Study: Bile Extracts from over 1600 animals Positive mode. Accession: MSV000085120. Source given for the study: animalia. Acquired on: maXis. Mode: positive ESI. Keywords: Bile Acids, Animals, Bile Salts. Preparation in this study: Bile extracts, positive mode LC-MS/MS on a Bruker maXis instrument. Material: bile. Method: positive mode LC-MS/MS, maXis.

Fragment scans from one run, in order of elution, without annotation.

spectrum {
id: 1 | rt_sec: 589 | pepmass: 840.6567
| Mass | INTENSITY |
| :-: | :-: |
| 107.9660 | 3 |
| 134.0270 | 3 |
| 158.9657 | 17 |
| 200.9525 | 3 |
| 216.9214 | 5 |
| 225.1112 | 4 |
| 226.9520 | 33 |
| 247.1709 | 3 |
| 270.9786 | 7 |
| 294.9259 | 6 |
| 352.8983 | 4 |
| 362.9186 | 9 |
| 430.9049 | 3 |
| 639.4777 | 7 |
| 639.5230 | 3 |
| 641.5194 | 3 |
| 666.4656 | 4 |
| 840.6638 | 100 |
}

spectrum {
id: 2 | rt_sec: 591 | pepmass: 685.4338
| Mass | INTENSITY |
| :-: | :-: |
| 683.5247 | 1 |
| 685.4333 | 100 |
}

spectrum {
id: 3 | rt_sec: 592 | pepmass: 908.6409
| Mass | INTENSITY |
| :-: | :-: |
| 134.9962 | 6 |
| 158.9674 | 14 |
| 216.9200 | 8 |
| 226.9509 | 31 |
| 245.0988 | 6 |
| 247.1348 | 4 |
| 294.9371 | 5 |
| 430.9059 | 6 |
| 642.4986 | 4 |
| 685.4423 | 4 |
| 840.6586 | 100 |
| 841.4583 | 5 |
| 841.6558 | 52 |
| 842.6226 | 10 |
| 842.6763 | 11 |
| 843.6719 | 7 |
| 862.6351 | 5 |
}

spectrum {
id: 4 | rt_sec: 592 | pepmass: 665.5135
| Mass | INTENSITY |
| :-: | :-: |
| 134.9994 | 16 |
| 200.9559 | 13 |
| 226.9470 | 9 |
| 311.2911 | 77 |
| 312.2989 | 14 |
| 439.1869 | 42 |
| 440.2085 | 9 |
| 495.2606 | 100 |
| 496.2747 | 28 |
| 497.2294 | 9 |
| 551.3287 | 79 |
| 552.3258 | 14 |
| 607.3798 | 21 |
| 662.5498 | 9 |
| 663.4188 | 8 |
| 663.4506 | 11 |
| 663.5537 | 9 |
| 665.5210 | 30 |
}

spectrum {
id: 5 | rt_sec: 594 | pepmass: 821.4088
| Mass | INTENSITY |
| :-: | :-: |
| 157.0818 | 5 |
| 282.2781 | 7 |
| 685.3102 | 7 |
| 685.4350 | 100 |
| 686.4374 | 37 |
| 687.4431 | 10 |
}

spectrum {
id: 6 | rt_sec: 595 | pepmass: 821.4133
| Mass | INTENSITY |
| :-: | :-: |
| 157.0857 | 18 |
| 158.9652 | 5 |
| 226.9504 | 12 |
| 264.2620 | 4 |
| 282.2828 | 11 |
| 615.4899 | 5 |
| 638.5695 | 6 |
| 638.6146 | 6 |
| 639.6010 | 10 |
| 656.5948 | 5 |
| 685.2245 | 5 |
| 685.3100 | 10 |
| 685.4314 | 100 |
| 686.4365 | 52 |
| 687.4141 | 10 |
| 688.4481 | 4 |
}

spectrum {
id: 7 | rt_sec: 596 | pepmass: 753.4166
| Mass | INTENSITY |
| :-: | :-: |
| 134.9951 | 7 |
| 158.9642 | 8 |
| 216.9264 | 17 |
| 226.9501 | 7 |
| 551.3013 | 7 |
| 615.3859 | 11 |
| 615.4463 | 19 |
| 615.5011 | 67 |
| 616.3804 | 8 |
| 616.4174 | 11 |
| 616.4987 | 24 |
| 617.5044 | 12 |
| 685.4327 | 100 |
| 686.3866 | 33 |
| 686.4390 | 68 |
| 687.4160 | 10 |
| 687.4484 | 16 |
| 751.5388 | 8 |
}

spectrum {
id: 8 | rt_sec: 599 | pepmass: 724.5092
| Mass | INTENSITY |
| :-: | :-: |
| 588.5350 | 17 |
| 589.5333 | 7 |
| 685.4355 | 100 |
| 686.4397 | 35 |
| 687.4428 | 5 |
}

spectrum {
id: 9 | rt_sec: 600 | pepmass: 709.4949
| Mass | INTENSITY |
| :-: | :-: |
| 158.9663 | 11 |
| 176.0638 | 7 |
| 216.9234 | 6 |
| 225.1036 | 7 |
| 243.9382 | 7 |
| 325.1982 | 7 |
| 496.2624 | 7 |
| 551.3191 | 9 |
| 607.3958 | 6 |
| 608.3829 | 7 |
| 608.4236 | 6 |
| 641.3562 | 9 |
| 641.5067 | 100 |
| 642.5129 | 37 |
| 643.5158 | 15 |
| 644.5315 | 8 |
| 663.4568 | 6 |
| 707.5347 | 6 |
}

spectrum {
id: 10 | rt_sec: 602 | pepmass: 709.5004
| Mass | INTENSITY |
| :-: | :-: |
| 158.9596 | 7 |
| 216.9095 | 6 |
| 216.9253 | 7 |
| 226.9480 | 17 |
| 312.0237 | 5 |
| 359.2508 | 7 |
| 489.4044 | 5 |
| 607.3969 | 6 |
| 639.4800 | 5 |
| 640.4809 | 7 |
| 641.5140 | 100 |
| 641.6016 | 5 |
| 642.3964 | 6 |
| 642.4669 | 18 |
| 642.5132 | 41 |
| 643.5181 | 12 |
| 643.5665 | 5 |
| 707.5369 | 5 |
}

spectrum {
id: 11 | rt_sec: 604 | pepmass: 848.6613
| Mass | INTENSITY |
| :-: | :-: |
| 158.9615 | 25 |
| 216.9296 | 6 |
| 226.9391 | 13 |
| 270.9706 | 5 |
| 300.8916 | 4 |
| 378.2564 | 4 |
| 433.3299 | 3 |
| 615.4543 | 5 |
| 641.5012 | 4 |
| 719.4675 | 3 |
| 845.6343 | 5 |
| 845.6833 | 4 |
| 846.6730 | 7 |
| 848.6594 | 100 |
}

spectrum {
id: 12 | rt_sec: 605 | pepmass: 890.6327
| Mass | INTENSITY |
| :-: | :-: |
| 200.9518 | 6 |
| 216.9191 | 7 |
| 218.9222 | 5 |
| 226.9493 | 8 |
| 822.5052 | 8 |
| 822.6385 | 100 |
| 823.4883 | 5 |
| 823.6478 | 50 |
| 824.6481 | 17 |
| 825.6373 | 6 |
}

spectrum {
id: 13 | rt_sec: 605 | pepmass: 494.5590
| Mass | INTENSITY |
| :-: | :-: |
| 109.0935 | 2 |
| 162.9645 | 2 |
| 226.9472 | 2 |
| 270.3109 | 11 |
| 298.3404 | 2 |
| 343.0631 | 2 |
| 427.2722 | 2 |
| 492.2912 | 3 |
| 494.5590 | 100 |
}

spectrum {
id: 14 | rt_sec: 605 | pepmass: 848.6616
| Mass | INTENSITY |
| :-: | :-: |
| 158.9634 | 23 |
| 185.1182 | 5 |
| 198.9902 | 3 |
| 200.9461 | 11 |
| 216.9209 | 6 |
| 218.9210 | 7 |
| 226.9455 | 25 |
| 227.9555 | 4 |
| 306.0126 | 4 |
| 371.0480 | 3 |
| 601.4215 | 4 |
| 778.4944 | 4 |
| 848.6601 | 100 |
}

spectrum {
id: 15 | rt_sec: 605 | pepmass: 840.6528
| Mass | INTENSITY |
| :-: | :-: |
| 158.9673 | 14 |
| 172.0418 | 5 |
| 216.9072 | 6 |
| 226.9472 | 43 |
| 227.9545 | 10 |
| 248.0868 | 6 |
| 270.9796 | 7 |
| 292.9474 | 6 |
| 294.9334 | 17 |
| 362.8468 | 6 |
| 362.9276 | 20 |
| 430.9049 | 9 |
| 458.8375 | 6 |
| 642.0410 | 6 |
| 838.3154 | 6 |
| 840.6548 | 100 |
}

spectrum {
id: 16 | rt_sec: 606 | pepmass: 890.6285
| Mass | INTENSITY |
| :-: | :-: |
| 226.9509 | 9 |
| 822.4707 | 5 |
| 822.6463 | 100 |
| 823.6480 | 56 |
| 824.6437 | 15 |
}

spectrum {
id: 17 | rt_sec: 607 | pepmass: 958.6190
| Mass | INTENSITY |
| :-: | :-: |
| 158.9536 | 6 |
| 216.9200 | 7 |
| 226.9532 | 12 |
| 412.8574 | 4 |
| 822.4576 | 5 |
| 822.6425 | 100 |
| 823.5005 | 8 |
| 823.6424 | 62 |
| 824.4966 | 5 |
| 824.6401 | 19 |
}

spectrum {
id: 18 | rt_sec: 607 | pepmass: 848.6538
| Mass | INTENSITY |
| :-: | :-: |
| 136.0180 | 5 |
| 158.9183 | 5 |
| 158.9612 | 17 |
| 200.9510 | 7 |
| 216.9149 | 7 |
| 218.9133 | 5 |
| 226.9461 | 16 |
| 250.9689 | 5 |
| 258.0707 | 5 |
| 307.2359 | 6 |
| 318.8849 | 5 |
| 352.8880 | 6 |
| 352.9169 | 7 |
| 373.0809 | 5 |
| 390.0367 | 4 |
| 542.4532 | 6 |
| 781.5919 | 5 |
| 848.6593 | 100 |
}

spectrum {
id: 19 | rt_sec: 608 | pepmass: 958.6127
| Mass | INTENSITY |
| :-: | :-: |
| 158.9699 | 6 |
| 216.9221 | 5 |
| 226.9490 | 8 |
| 822.4839 | 7 |
| 822.6411 | 100 |
| 823.5069 | 7 |
| 823.6390 | 48 |
| 824.6461 | 14 |
}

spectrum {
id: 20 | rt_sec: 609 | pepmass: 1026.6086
| Mass | INTENSITY |
| :-: | :-: |
| 158.9684 | 7 |
| 216.9238 | 13 |
| 218.9218 | 7 |
| 226.9486 | 43 |
| 294.9457 | 7 |
| 362.9120 | 5 |
| 506.2978 | 8 |
| 546.7839 | 6 |
| 822.4324 | 6 |
| 822.6426 | 100 |
| 823.4360 | 6 |
| 823.5163 | 8 |
| 823.5585 | 12 |
| 823.6440 | 56 |
| 824.5623 | 5 |
| 824.6520 | 27 |
| 844.6284 | 17 |
| 845.6218 | 9 |
}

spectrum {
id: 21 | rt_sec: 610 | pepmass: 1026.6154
| Mass | INTENSITY |
| :-: | :-: |
| 158.9501 | 8 |
| 158.9664 | 9 |
| 200.9498 | 6 |
| 216.9207 | 21 |
| 226.9482 | 36 |
| 352.8925 | 5 |
| 362.9161 | 9 |
| 822.4777 | 7 |
| 822.5262 | 15 |
| 822.6458 | 100 |
| 823.5111 | 6 |
| 823.6514 | 64 |
| 824.6525 | 17 |
| 825.6680 | 6 |
| 832.6863 | 12 |
| 844.6200 | 19 |
| 845.5441 | 6 |
| 845.6244 | 9 |
}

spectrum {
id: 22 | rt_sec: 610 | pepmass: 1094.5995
| Mass | INTENSITY |
| :-: | :-: |
| 158.9601 | 6 |
| 216.9216 | 11 |
| 226.9446 | 25 |
| 270.9724 | 7 |
| 286.9620 | 5 |
| 362.9311 | 8 |
| 822.6388 | 100 |
| 823.5170 | 6 |
| 823.6515 | 27 |
| 844.6436 | 19 |
| 845.5995 | 13 |
| 845.6456 | 7 |
| 846.6277 | 10 |
}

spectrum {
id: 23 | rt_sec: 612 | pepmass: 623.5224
| Mass | INTENSITY |
| :-: | :-: |
| 158.9628 | 20 |
| 200.9552 | 8 |
| 216.9248 | 25 |
| 226.9464 | 34 |
| 264.2727 | 7 |
| 268.9785 | 7 |
| 286.9953 | 6 |
| 287.9482 | 6 |
| 331.9398 | 7 |
| 349.2041 | 6 |
| 353.9419 | 6 |
| 393.9766 | 8 |
| 415.9673 | 7 |
| 456.0031 | 7 |
| 539.9985 | 23 |
| 558.0149 | 9 |
| 621.4005 | 6 |
| 623.5223 | 100 |
}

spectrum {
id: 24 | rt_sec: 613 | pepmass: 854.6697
| Mass | INTENSITY |
| :-: | :-: |
| 134.9601 | 5 |
| 135.0033 | 5 |
| 158.9606 | 7 |
| 162.0538 | 5 |
| 177.0408 | 5 |
| 200.9527 | 6 |
| 202.9994 | 6 |
| 226.9365 | 13 |
| 244.9713 | 5 |
| 272.0369 | 6 |
| 378.9177 | 6 |
| 380.9520 | 9 |
| 385.8843 | 6 |
| 430.9323 | 6 |
| 456.8755 | 5 |
| 464.9259 | 6 |
| 531.4305 | 7 |
| 854.6686 | 100 |
}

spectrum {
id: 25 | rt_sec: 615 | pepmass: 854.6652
| Mass | INTENSITY |
| :-: | :-: |
| 216.9212 | 12 |
| 218.9160 | 9 |
| 226.9412 | 12 |
| 294.9404 | 7 |
| 310.9240 | 4 |
| 376.9510 | 6 |
| 388.7881 | 4 |
| 583.4626 | 4 |
| 583.9744 | 4 |
| 854.6652 | 100 |
}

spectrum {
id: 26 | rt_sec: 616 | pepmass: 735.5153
| Mass | INTENSITY |
| :-: | :-: |
| 226.9523 | 5 |
| 270.9626 | 5 |
| 667.5247 | 100 |
| 668.3935 | 7 |
| 668.5241 | 49 |
| 669.5272 | 9 |
| 673.4926 | 4 |
| 733.5648 | 11 |
}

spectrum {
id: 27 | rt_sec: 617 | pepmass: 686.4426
| Mass | INTENSITY |
| :-: | :-: |
| 158.9525 | 12 |
| 216.8913 | 11 |
| 216.9165 | 11 |
| 226.9458 | 12 |
| 286.9396 | 10 |
| 287.9273 | 9 |
| 363.2507 | 10 |
| 427.1733 | 9 |
| 434.9846 | 9 |
| 548.3727 | 10 |
| 616.5627 | 10 |
| 617.5007 | 57 |
| 618.4258 | 11 |
| 618.5190 | 38 |
| 619.5240 | 14 |
| 684.5746 | 11 |
| 686.4444 | 100 |
}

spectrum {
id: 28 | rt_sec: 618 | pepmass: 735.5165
| Mass | INTENSITY |
| :-: | :-: |
| 135.0074 | 4 |
| 158.9650 | 5 |
| 226.9556 | 8 |
| 270.9608 | 5 |
| 349.2042 | 7 |
| 602.5484 | 5 |
| 667.3851 | 6 |
| 667.5250 | 100 |
| 668.5292 | 62 |
| 669.5341 | 12 |
}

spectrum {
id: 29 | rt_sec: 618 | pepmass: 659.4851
| Mass | INTENSITY |
| :-: | :-: |
| 158.9659 | 7 |
| 190.0532 | 7 |
| 211.0579 | 5 |
| 216.9284 | 7 |
| 226.9470 | 8 |
| 249.1788 | 6 |
| 320.8438 | 6 |
| 365.1596 | 5 |
| 545.3949 | 6 |
| 591.4988 | 100 |
| 592.3167 | 5 |
| 592.5076 | 49 |
| 593.5032 | 13 |
| 594.4617 | 6 |
| 656.6074 | 9 |
| 657.5200 | 14 |
| 657.5760 | 6 |
| 657.6554 | 11 |
}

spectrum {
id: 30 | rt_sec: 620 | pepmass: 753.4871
| Mass | INTENSITY |
| :-: | :-: |
| 158.9617 | 7 |
| 617.4112 | 11 |
| 617.5081 | 100 |
| 618.5193 | 42 |
| 619.4820 | 6 |
| 619.5215 | 16 |
}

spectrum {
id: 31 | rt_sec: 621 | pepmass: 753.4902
| Mass | INTENSITY |
| :-: | :-: |
| 158.9697 | 8 |
| 617.5156 | 100 |
| 618.5208 | 57 |
| 619.5144 | 10 |
}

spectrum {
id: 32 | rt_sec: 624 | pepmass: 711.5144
| Mass | INTENSITY |
| :-: | :-: |
| 643.3814 | 7 |
| 643.5280 | 100 |
| 644.3283 | 4 |
| 644.5257 | 46 |
| 645.4970 | 6 |
| 645.5332 | 11 |
}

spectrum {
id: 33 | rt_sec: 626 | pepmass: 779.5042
| Mass | INTENSITY |
| :-: | :-: |
| 158.9607 | 18 |
| 200.9521 | 5 |
| 226.9485 | 5 |
| 643.3320 | 7 |
| 643.5253 | 100 |
| 644.4289 | 6 |
| 644.5255 | 41 |
| 645.5390 | 14 |
}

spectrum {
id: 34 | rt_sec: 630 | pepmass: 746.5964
| Mass | INTENSITY |
| :-: | :-: |
| 197.0744 | 8 |
| 209.1862 | 6 |
| 270.9699 | 8 |
| 339.2628 | 8 |
| 377.2265 | 11 |
| 597.5063 | 6 |
| 610.9937 | 7 |
| 617.4985 | 29 |
| 618.5115 | 19 |
| 678.4203 | 8 |
| 678.5978 | 100 |
| 679.5272 | 14 |
| 679.6041 | 58 |
| 680.6041 | 17 |
| 701.6088 | 8 |
| 743.6326 | 15 |
| 744.6095 | 14 |
| 746.6024 | 12 |
}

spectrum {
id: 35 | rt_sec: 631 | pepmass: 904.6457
| Mass | INTENSITY |
| :-: | :-: |
| 158.9646 | 7 |
| 216.9235 | 23 |
| 226.9507 | 14 |
| 362.9326 | 6 |
| 430.9128 | 4 |
| 836.4999 | 8 |
| 836.6606 | 100 |
| 837.4789 | 5 |
| 837.5877 | 16 |
| 837.6699 | 52 |
| 838.5995 | 6 |
| 838.6652 | 18 |
}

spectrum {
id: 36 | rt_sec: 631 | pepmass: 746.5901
| Mass | INTENSITY |
| :-: | :-: |
| 270.9713 | 12 |
| 617.5292 | 5 |
| 678.6018 | 100 |
| 679.4753 | 6 |
| 679.6111 | 29 |
| 680.5972 | 13 |
| 700.5732 | 4 |
| 743.6170 | 5 |
| 744.6052 | 4 |
}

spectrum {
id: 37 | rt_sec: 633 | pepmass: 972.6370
| Mass | INTENSITY |
| :-: | :-: |
| 158.9618 | 17 |
| 216.9188 | 12 |
| 218.9196 | 8 |
| 226.9497 | 53 |
| 294.9286 | 9 |
| 362.9213 | 15 |
| 420.8963 | 5 |
| 430.9117 | 5 |
| 678.5834 | 7 |
| 769.5668 | 4 |
| 836.3571 | 5 |
| 836.4817 | 11 |
| 836.6605 | 100 |
| 837.4611 | 5 |
| 837.5415 | 8 |
| 837.6647 | 73 |
| 838.6525 | 16 |
| 838.6987 | 14 |
}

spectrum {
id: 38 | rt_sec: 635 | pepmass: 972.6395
| Mass | INTENSITY |
| :-: | :-: |
| 158.9307 | 5 |
| 158.9637 | 7 |
| 216.9222 | 19 |
| 226.9501 | 57 |
| 244.9983 | 5 |
| 294.9363 | 6 |
| 362.9171 | 13 |
| 430.9113 | 16 |
| 431.9251 | 9 |
| 498.9016 | 8 |
| 566.8926 | 7 |
| 703.4998 | 4 |
| 836.6580 | 100 |
| 837.4865 | 8 |
| 837.6664 | 38 |
| 838.6552 | 10 |
| 839.6478 | 5 |
| 839.6807 | 6 |
}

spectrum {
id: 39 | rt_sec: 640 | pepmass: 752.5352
| Mass | INTENSITY |
| :-: | :-: |
| 226.9534 | 11 |
| 616.4753 | 10 |
| 616.5567 | 89 |
| 617.5598 | 42 |
| 618.5298 | 7 |
| 618.5681 | 8 |
| 619.5734 | 9 |
| 686.6686 | 7 |
| 709.2019 | 5 |
| 709.2314 | 6 |
| 709.2974 | 21 |
| 709.3790 | 100 |
| 710.3693 | 53 |
| 711.2067 | 5 |
| 711.3784 | 55 |
| 712.3519 | 24 |
| 713.3463 | 6 |
| 713.3755 | 7 |
}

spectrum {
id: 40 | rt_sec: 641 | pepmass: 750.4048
| Mass | INTENSITY |
| :-: | :-: |
| 226.9514 | 15 |
| 270.9728 | 5 |
| 616.4680 | 6 |
| 616.5667 | 29 |
| 617.5696 | 12 |
| 693.3408 | 5 |
| 709.2112 | 5 |
| 709.3799 | 100 |
| 710.3835 | 46 |
| 711.3808 | 65 |
| 712.3734 | 18 |
| 712.4373 | 4 |
| 713.3836 | 7 |
}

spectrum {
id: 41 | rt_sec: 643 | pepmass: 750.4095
| Mass | INTENSITY |
| :-: | :-: |
| 135.0014 | 18 |
| 167.0917 | 6 |
| 226.9486 | 13 |
| 270.9825 | 16 |
| 294.9234 | 6 |
| 616.5673 | 17 |
| 617.5150 | 9 |
| 617.5740 | 10 |
| 695.3086 | 6 |
| 709.2210 | 7 |
| 709.3759 | 100 |
| 710.3921 | 43 |
| 711.2977 | 15 |
| 711.3804 | 43 |
| 712.3651 | 20 |
| 713.3830 | 7 |
| 747.5535 | 7 |
| 750.4080 | 6 |
}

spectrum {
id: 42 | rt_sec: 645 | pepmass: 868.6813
| Mass | INTENSITY |
| :-: | :-: |
| 135.0014 | 10 |
| 158.9614 | 16 |
| 225.0179 | 5 |
| 226.9254 | 5 |
| 226.9512 | 27 |
| 270.9696 | 5 |
| 294.9415 | 6 |
| 326.0125 | 5 |
| 362.9152 | 4 |
| 420.8876 | 5 |
| 430.8977 | 7 |
| 604.3080 | 4 |
| 868.6859 | 100 |
}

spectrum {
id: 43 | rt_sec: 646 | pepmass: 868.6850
| Mass | INTENSITY |
| :-: | :-: |
| 158.9650 | 21 |
| 174.9543 | 5 |
| 189.1299 | 6 |
| 195.0928 | 6 |
| 200.9226 | 5 |
| 200.9518 | 9 |
| 216.9255 | 10 |
| 226.9522 | 55 |
| 270.9778 | 23 |
| 301.2198 | 6 |
| 327.1777 | 7 |
| 362.9135 | 9 |
| 395.0464 | 5 |
| 430.8952 | 6 |
| 430.9283 | 7 |
| 462.8385 | 7 |
| 582.7578 | 5 |
| 868.6860 | 100 |
}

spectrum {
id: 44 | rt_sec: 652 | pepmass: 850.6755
| Mass | INTENSITY |
| :-: | :-: |
| 158.9650 | 12 |
| 200.9442 | 3 |
| 226.9481 | 10 |
| 270.9771 | 3 |
| 369.0235 | 3 |
| 412.0315 | 3 |
| 447.0783 | 3 |
| 472.8962 | 4 |
| 520.9104 | 3 |
| 568.4478 | 3 |
| 689.6350 | 3 |
| 850.6855 | 100 |
}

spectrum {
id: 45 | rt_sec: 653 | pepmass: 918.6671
| Mass | INTENSITY |
| :-: | :-: |
| 158.9631 | 13 |
| 226.9541 | 45 |
| 269.9968 | 8 |
| 270.9662 | 6 |
| 294.9411 | 6 |
| 315.0016 | 6 |
| 362.9285 | 7 |
| 783.5770 | 9 |
| 850.4982 | 9 |
| 850.5681 | 18 |
| 850.6815 | 100 |
| 851.5400 | 10 |
| 851.5842 | 11 |
| 851.6914 | 46 |
| 852.6202 | 6 |
| 852.6876 | 21 |
| 872.6816 | 6 |
| 915.6594 | 7 |
}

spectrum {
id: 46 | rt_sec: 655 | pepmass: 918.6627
| Mass | INTENSITY |
| :-: | :-: |
| 158.9644 | 13 |
| 226.9524 | 63 |
| 227.9493 | 4 |
| 228.9687 | 5 |
| 294.9378 | 7 |
| 298.9482 | 5 |
| 526.2674 | 4 |
| 645.5441 | 4 |
| 850.5272 | 11 |
| 850.6787 | 100 |
| 851.5516 | 4 |
| 851.6830 | 45 |
| 852.5973 | 5 |
| 852.6507 | 11 |
| 852.6873 | 15 |
| 853.6383 | 4 |
}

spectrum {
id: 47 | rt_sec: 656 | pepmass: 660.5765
| Mass | INTENSITY |
| :-: | :-: |
| 136.9959 | 5 |
| 175.9643 | 5 |
| 216.9219 | 8 |
| 643.5190 | 5 |
| 657.5700 | 10 |
| 658.5967 | 7 |
| 660.5803 | 100 |
}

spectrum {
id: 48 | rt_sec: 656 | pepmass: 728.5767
| Mass | INTENSITY |
| :-: | :-: |
| 226.9535 | 6 |
| 426.3340 | 5 |
| 543.4878 | 5 |
| 660.4216 | 5 |
| 660.5865 | 100 |
| 661.4374 | 4 |
| 661.4801 | 6 |
| 661.5180 | 9 |
| 661.5933 | 38 |
| 662.6096 | 56 |
| 663.6016 | 17 |
| 664.6221 | 7 |
| 666.4561 | 5 |
| 683.5877 | 6 |
| 685.4290 | 20 |
| 686.4010 | 6 |
| 686.4503 | 9 |
| 687.4642 | 7 |
}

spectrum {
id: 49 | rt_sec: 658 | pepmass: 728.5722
| Mass | INTENSITY |
| :-: | :-: |
| 107.9667 | 6 |
| 135.0008 | 7 |
| 207.0857 | 5 |
| 252.9653 | 6 |
| 426.3268 | 7 |
| 542.4875 | 6 |
| 543.4855 | 8 |
| 660.3730 | 6 |
| 660.5859 | 100 |
| 661.4551 | 7 |
| 661.5966 | 62 |
| 662.6056 | 63 |
| 663.6083 | 12 |
| 666.4547 | 5 |
| 685.4370 | 10 |
| 686.4055 | 6 |
| 686.4507 | 9 |
| 726.5809 | 6 |
}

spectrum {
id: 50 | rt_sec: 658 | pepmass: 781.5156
| Mass | INTENSITY |
| :-: | :-: |
| 158.9631 | 8 |
| 645.3743 | 5 |
| 645.4092 | 7 |
| 645.5403 | 100 |
| 646.5487 | 46 |
| 647.5099 | 12 |
}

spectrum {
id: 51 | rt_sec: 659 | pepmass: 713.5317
| Mass | INTENSITY |
| :-: | :-: |
| 645.5423 | 100 |
| 646.4803 | 11 |
| 646.5384 | 44 |
| 647.5426 | 11 |
}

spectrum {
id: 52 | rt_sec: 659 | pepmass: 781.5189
| Mass | INTENSITY |
| :-: | :-: |
| 158.9574 | 6 |
| 205.0814 | 4 |
| 226.9505 | 5 |
| 645.5435 | 100 |
| 646.4221 | 5 |
| 646.4672 | 6 |
| 646.5389 | 41 |
| 647.5495 | 21 |
| 778.5386 | 4 |
| 779.5671 | 5 |
}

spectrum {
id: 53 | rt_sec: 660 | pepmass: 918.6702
| Mass | INTENSITY |
| :-: | :-: |
| 158.9625 | 20 |
| 226.9501 | 100 |
| 294.9398 | 12 |
| 850.6801 | 75 |
| 851.5887 | 9 |
| 851.6732 | 34 |
| 852.6858 | 11 |
}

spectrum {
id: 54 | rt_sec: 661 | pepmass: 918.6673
| Mass | INTENSITY |
| :-: | :-: |
| 158.9634 | 41 |
| 216.9154 | 4 |
| 226.9507 | 100 |
| 294.9371 | 6 |
| 850.6794 | 84 |
| 851.6823 | 42 |
| 852.6861 | 15 |
| 853.6196 | 5 |
}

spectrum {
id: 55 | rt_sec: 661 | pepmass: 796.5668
| Mass | INTENSITY |
| :-: | :-: |
| 133.1109 | 5 |
| 226.9591 | 6 |
| 270.9859 | 7 |
| 283.1903 | 6 |
| 312.1470 | 6 |
| 542.4911 | 8 |
| 645.5468 | 6 |
| 657.5560 | 7 |
| 660.4808 | 14 |
| 660.5959 | 100 |
| 661.5267 | 16 |
| 661.5959 | 50 |
| 662.5981 | 32 |
| 663.6019 | 12 |
| 726.5633 | 5 |
}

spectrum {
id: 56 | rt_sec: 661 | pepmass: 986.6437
| Mass | INTENSITY |
| :-: | :-: |
| 158.9610 | 32 |
| 226.9503 | 100 |
| 294.9450 | 15 |
| 362.9162 | 4 |
| 430.9120 | 8 |
| 784.5683 | 4 |
| 850.6839 | 68 |
| 851.6910 | 45 |
| 852.6782 | 11 |
| 854.6808 | 4 |
}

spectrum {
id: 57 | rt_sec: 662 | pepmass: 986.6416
| Mass | INTENSITY |
| :-: | :-: |
| 158.9647 | 24 |
| 216.9162 | 5 |
| 226.9491 | 100 |
| 227.9568 | 6 |
| 294.9336 | 8 |
| 298.0249 | 4 |
| 362.9192 | 5 |
| 645.5376 | 6 |
| 850.4762 | 7 |
| 850.5423 | 10 |
| 850.6719 | 61 |
| 851.6874 | 53 |
| 852.6191 | 5 |
| 852.6636 | 7 |
| 852.7131 | 6 |
| 853.7126 | 5 |
}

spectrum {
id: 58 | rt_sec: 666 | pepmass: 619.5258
| Mass | INTENSITY |
| :-: | :-: |
| 158.9670 | 38 |
| 218.9039 | 39 |
| 243.9332 | 36 |
| 299.1342 | 42 |
| 393.9632 | 40 |
| 398.9879 | 43 |
| 413.9881 | 40 |
| 455.9858 | 46 |
| 475.9773 | 46 |
| 477.9803 | 71 |
| 538.0225 | 32 |
| 540.0173 | 96 |
| 556.5340 | 33 |
| 616.5744 | 62 |
| 617.4932 | 33 |
| 617.5469 | 67 |
| 619.5262 | 100 |
}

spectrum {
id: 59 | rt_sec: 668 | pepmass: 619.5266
| Mass | INTENSITY |
| :-: | :-: |
| 188.1019 | 34 |
| 321.2870 | 26 |
| 340.1027 | 25 |
| 350.9958 | 40 |
| 351.9454 | 33 |
| 393.9715 | 26 |
| 417.0214 | 25 |
| 455.9785 | 26 |
| 477.9967 | 62 |
| 540.0090 | 100 |
| 557.9448 | 29 |
| 558.0218 | 30 |
| 616.5834 | 39 |
| 617.4371 | 41 |
| 617.5335 | 68 |
| 619.5189 | 92 |
}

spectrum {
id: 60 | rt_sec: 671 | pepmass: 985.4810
| Mass | INTENSITY |
| :-: | :-: |
| 158.9623 | 35 |
| 226.9509 | 100 |
| 227.9524 | 6 |
| 294.9349 | 8 |
| 850.6804 | 29 |
| 851.6127 | 7 |
| 851.6870 | 13 |
| 852.6611 | 5 |
}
